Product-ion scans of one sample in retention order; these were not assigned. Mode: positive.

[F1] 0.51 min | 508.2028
{"mass_to_charge": [120.0810, 121.0845, 127.0378, 131.0485, 145.0486, 147.0413, 149.0577, 165.0551, 166.0860, 167.0889, 303.1061], "h": [891, 104, 33, 21, 21, 44, 68, 26, 999, 93, 51]}

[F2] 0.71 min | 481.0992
{"mass_to_charge": [123.0418, 139.0385, 151.0411, 153.0160, 163.0411, 179.0328, 180.0351, 191.0266, 203.0332, 205.0488, 209.0357, 233.0345, 251.0446, 259.0217, 287.0546, 288.0602, 289.0586, 295.0397, 319.0465, 327.0491, 337.0500, 445.0804], "h": [57, 448, 48, 52, 65, 252, 64, 78, 53, 50, 51, 91, 69, 293, 999, 328, 81, 53, 168, 59, 100, 55]}

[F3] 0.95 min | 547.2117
{"mass_to_charge": [144.0816, 146.0599, 147.0457, 159.0901, 188.0705, 189.0734, 205.0975, 206.0994, 284.1091, 365.0819], "h": [32, 128, 21, 26, 999, 149, 249, 49, 68, 51]}

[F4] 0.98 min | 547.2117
{"mass_to_charge": [146.0615, 159.0931, 188.0712, 189.0750, 193.0466, 205.0968, 206.1010, 365.0842, 366.0867], "h": [57, 90, 999, 154, 66, 350, 54, 211, 61]}

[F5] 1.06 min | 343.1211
{"mass_to_charge": [135.0442, 145.0305, 147.0443, 163.0386, 164.0424, 181.0495], "h": [164, 51, 358, 999, 75, 268]}

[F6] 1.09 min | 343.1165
{"mass_to_charge": [119.0520, 135.0443, 145.0284, 147.0439, 148.0444, 163.0389, 164.0420, 165.0555, 181.0508], "h": [57, 151, 39, 386, 46, 999, 102, 35, 172]}

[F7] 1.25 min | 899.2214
{"mass_to_charge": [287.0584, 299.0580, 329.0687, 345.0669, 365.1033, 423.0714, 424.0759, 573.0988, 575.1136, 576.1268, 591.1147, 592.1173, 593.1190, 594.1140, 753.1678, 899.2277], "h": [52, 23, 45, 21, 52, 143, 24, 35, 96, 27, 999, 312, 119, 21, 25, 321]}

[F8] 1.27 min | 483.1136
{"mass_to_charge": [127.0396, 139.0421, 147.0453, 153.0170, 154.0197, 167.0306, 195.0284, 219.0265, 285.0352, 287.0546, 288.0606, 301.0294, 303.0484, 319.0477, 321.0583, 322.0638], "h": [70, 132, 52, 999, 128, 45, 467, 64, 84, 52, 63, 112, 89, 103, 134, 56]}

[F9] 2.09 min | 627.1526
{"mass_to_charge": [85.0303, 137.0214, 139.0372, 153.0188, 195.0281, 301.0345, 302.0374, 303.0502, 304.0511, 317.0599, 319.0449, 320.0493, 321.0595, 325.0254, 331.0439, 343.0487, 411.0678, 542.0120, 560.0071, 623.0298, 624.0333, 625.0351], "h": [50, 52, 42, 399, 179, 953, 230, 280, 76, 51, 439, 50, 353, 46, 57, 134, 42, 77, 52, 91, 999, 129]}

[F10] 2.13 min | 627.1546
{"mass_to_charge": [137.0236, 151.0395, 153.0193, 195.0293, 301.0334, 302.0380, 303.0497, 304.0529, 313.0350, 319.0462, 320.0469, 321.0600, 343.0476, 344.0439, 393.9825, 415.9831, 477.9963, 542.0127, 560.0218, 623.0278, 624.0352, 625.0343], "h": [42, 45, 85, 112, 791, 152, 224, 39, 36, 281, 74, 64, 82, 75, 35, 47, 59, 96, 52, 71, 999, 155]}

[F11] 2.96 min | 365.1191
{"mass_to_charge": [116.9846, 128.9796, 130.9968, 143.0002, 161.0118, 179.0216, 185.0098, 185.0415, 201.0066, 203.0235, 219.0208, 303.0503, 304.0533, 365.1217], "h": [43, 38, 41, 90, 46, 42, 61, 47, 63, 89, 38, 999, 145, 285]}

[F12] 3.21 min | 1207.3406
{"mass_to_charge": [287.0553, 288.0590, 449.1096, 595.1663, 596.1697, 597.1718], "h": [668, 98, 41, 999, 284, 60]}

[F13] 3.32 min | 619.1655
{"mass_to_charge": [289.9450, 291.9394, 311.0547, 312.0589, 313.0611, 317.0652, 331.9531, 333.9497, 351.9576, 353.9559, 373.9627, 393.9701, 413.9759, 415.9724, 455.9867, 457.9842, 475.9921, 477.9896, 540.0068, 541.0109, 558.0180, 619.1699], "h": [52, 24, 999, 202, 27, 53, 73, 32, 59, 27, 36, 139, 99, 109, 123, 39, 170, 287, 742, 68, 275, 30]}

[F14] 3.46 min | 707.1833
{"mass_to_charge": [153.0168, 169.1224, 287.0522, 299.0572, 308.0577, 365.1084, 371.1735, 399.0721, 400.0755, 545.1880, 707.1827], "h": [37, 43, 72, 244, 62, 66, 75, 999, 201, 85, 40]}

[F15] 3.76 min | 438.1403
{"mass_to_charge": [114.0536, 129.0972, 163.0398, 164.0394, 222.9959, 276.0860, 303.0516], "h": [331, 55, 999, 66, 57, 136, 55]}

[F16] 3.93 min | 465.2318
{"mass_to_charge": [93.0709, 120.0794, 133.0488, 135.1158, 137.0607, 153.0189, 153.1258, 171.1313, 189.0895, 287.0562, 303.0489, 304.0522, 313.0715, 319.0450, 320.0509, 321.0526, 328.0472, 343.0798, 344.0864, 367.0768, 379.0845, 409.0926], "h": [53, 59, 66, 113, 65, 51, 94, 52, 43, 73, 519, 69, 228, 999, 93, 45, 50, 217, 58, 93, 49, 72]}

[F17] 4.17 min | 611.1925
{"mass_to_charge": [85.0288, 120.0804, 129.0545, 153.0169, 177.0546, 195.0277, 251.1095, 263.0551, 281.1210, 287.0538, 300.0638, 301.0708, 302.0720, 303.0490, 303.0846, 304.0536, 304.0878, 313.0692], "h": [34, 22, 25, 55, 35, 24, 31, 30, 23, 106, 97, 314, 57, 999, 386, 188, 52, 30]}

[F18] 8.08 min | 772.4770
{"mass_to_charge": [137.0587, 203.1783, 231.1749, 249.1841, 250.1869, 277.1793, 278.1838, 295.1921, 306.2779, 320.2206, 337.2742, 351.2152, 352.2234, 365.1061, 613.4484, 614.4481, 631.4556, 632.4579, 633.4531, 754.4655, 755.4775, 772.4774], "h": [205, 46, 126, 228, 44, 999, 192, 52, 44, 61, 240, 167, 49, 89, 755, 400, 307, 134, 47, 94, 56, 68]}

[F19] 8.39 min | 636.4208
{"mass_to_charge": [95.0853, 147.1150, 183.1364, 201.1467, 226.1814, 257.1731, 313.2765, 365.1085, 495.4045, 496.4080, 497.4110, 618.4050], "h": [47, 55, 46, 57, 49, 47, 67, 103, 999, 293, 58, 77]}

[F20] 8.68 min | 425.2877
{"mass_to_charge": [185.0420, 203.0510, 365.1053, 365.1949, 366.1131, 425.2875], "h": [60, 207, 257, 30, 54, 999]}

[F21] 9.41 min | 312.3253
{"mass_to_charge": [88.0763, 98.9996, 312.3284], "h": [180, 52, 999]}

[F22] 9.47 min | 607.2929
{"mass_to_charge": [185.0424, 203.0505, 284.8108, 303.0506, 365.1054, 547.2642, 548.2730, 607.2913], "h": [34, 47, 26, 97, 107, 211, 65, 999]}

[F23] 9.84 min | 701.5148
{"mass_to_charge": [81.0702, 123.1166, 155.0118, 183.0420, 184.0740, 205.1970, 239.2379, 245.2281, 263.2367, 313.2730, 335.2596, 337.2723, 365.1064, 557.4597, 558.4631, 575.5051, 576.5057, 577.5111, 578.5061, 601.5203], "h": [57, 46, 37, 57, 42, 48, 110, 57, 88, 125, 92, 99, 205, 208, 99, 999, 472, 144, 49, 62]}

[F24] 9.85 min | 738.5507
{"mass_to_charge": [121.1004, 184.0724, 185.0731, 365.1038, 595.4695, 596.4812, 597.4810, 599.4990, 735.5740, 736.4748, 736.5442, 738.5482], "h": [45, 499, 43, 35, 342, 100, 46, 48, 74, 43, 75, 999]}

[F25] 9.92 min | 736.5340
{"mass_to_charge": [184.0734, 482.3062, 554.5121, 734.5653, 736.5334], "h": [48, 8, 6, 5, 999]}

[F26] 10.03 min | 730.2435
{"mass_to_charge": [95.0875, 183.0397, 184.0726, 263.2390, 265.2551, 337.2733, 339.2896, 365.1010, 589.4728, 601.5203, 602.5215, 603.5190, 727.4635, 727.9758, 728.4705], "h": [71, 67, 999, 91, 76, 50, 83, 94, 49, 564, 353, 71, 170, 184, 97]}

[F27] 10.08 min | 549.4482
{"mass_to_charge": [282.2802, 549.4510], "h": [46, 999]}

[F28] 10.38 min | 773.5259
{"mass_to_charge": [87.0449, 124.9990, 184.0729, 365.1084, 495.2946, 496.2917, 519.2870, 601.5158, 771.4812, 773.5168], "h": [45, 34, 600, 51, 203, 36, 52, 42, 42, 999]}

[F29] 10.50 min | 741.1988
{"mass_to_charge": [149.0438, 167.0545, 184.0700, 225.0414, 239.0941, 262.2549, 263.2519, 281.0511, 285.0070, 299.0605, 300.0584, 301.0564, 344.9755, 355.0732, 359.0280, 360.0327, 415.0357, 544.5049, 562.5203, 597.4883, 598.4901, 605.5476], "h": [326, 268, 254, 139, 326, 601, 150, 183, 153, 999, 159, 192, 226, 221, 478, 144, 220, 166, 136, 405, 231, 214]}

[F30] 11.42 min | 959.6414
{"mass_to_charge": [307.2626, 417.2455, 475.2884, 533.3256, 591.3651, 592.3729, 649.4002, 765.4941, 823.5225, 901.7296, 902.7206, 903.7382, 957.1621, 957.6663, 959.6381], "h": [38, 69, 56, 55, 53, 60, 33, 61, 59, 221, 148, 74, 48, 54, 999]}

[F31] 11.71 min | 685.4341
{"mass_to_charge": [671.0969, 685.4355], "h": [16, 999]}

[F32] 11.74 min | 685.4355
{"mass_to_charge": [685.4353], "h": [999]}

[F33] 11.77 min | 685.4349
{"mass_to_charge": [685.2621, 685.4350], "h": [6, 999]}

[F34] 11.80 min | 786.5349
{"mass_to_charge": [122.0981, 123.0917, 124.0870, 125.0827, 127.0873, 128.1061, 184.0736, 185.9906, 325.2115, 439.2113, 495.2630, 551.3278, 552.3368, 607.3875, 608.4005, 663.4573, 664.4571, 784.4882], "h": [84, 75, 999, 233, 39, 41, 54, 25, 24, 23, 52, 70, 32, 67, 39, 72, 32, 125]}

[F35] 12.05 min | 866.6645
{"mass_to_charge": [866.4988, 866.5540, 866.6680], "h": [13, 19, 999]}

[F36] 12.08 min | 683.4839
{"mass_to_charge": [495.2658, 551.3358, 607.3888, 615.4961, 616.5031, 617.4986, 681.5181], "h": [47, 71, 102, 999, 416, 77, 58]}

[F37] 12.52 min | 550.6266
{"mass_to_charge": [298.3459, 550.6279], "h": [50, 999]}

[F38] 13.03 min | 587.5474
{"mass_to_charge": [587.5482], "h": [999]}

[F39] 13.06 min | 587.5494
{"mass_to_charge": [365.1078, 587.5491], "h": [12, 999]}

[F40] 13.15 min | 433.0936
{"mass_to_charge": [90.9764, 158.9654, 184.8919, 185.0422, 203.0530, 204.0577, 226.9499, 252.8786, 365.1062, 366.1079, 367.1148], "h": [306, 327, 62, 354, 458, 67, 165, 38, 999, 132, 34]}

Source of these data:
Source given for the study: food metagenome
Mass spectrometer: maXis
Preparation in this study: Ethanol extraction of food samples; C18 reversed-phase UHPLC, Bruker maXis Impact QTOF, positive-mode data-dependent LC-MS/MS.
Food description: cassis pate de fruit
Method: C18 RP-UHPLC, positive mode LC-MS/MS, Bruker maXis Impact
Extract: ethanol
Dataset: GFOP - Food - Plate22 grain complex
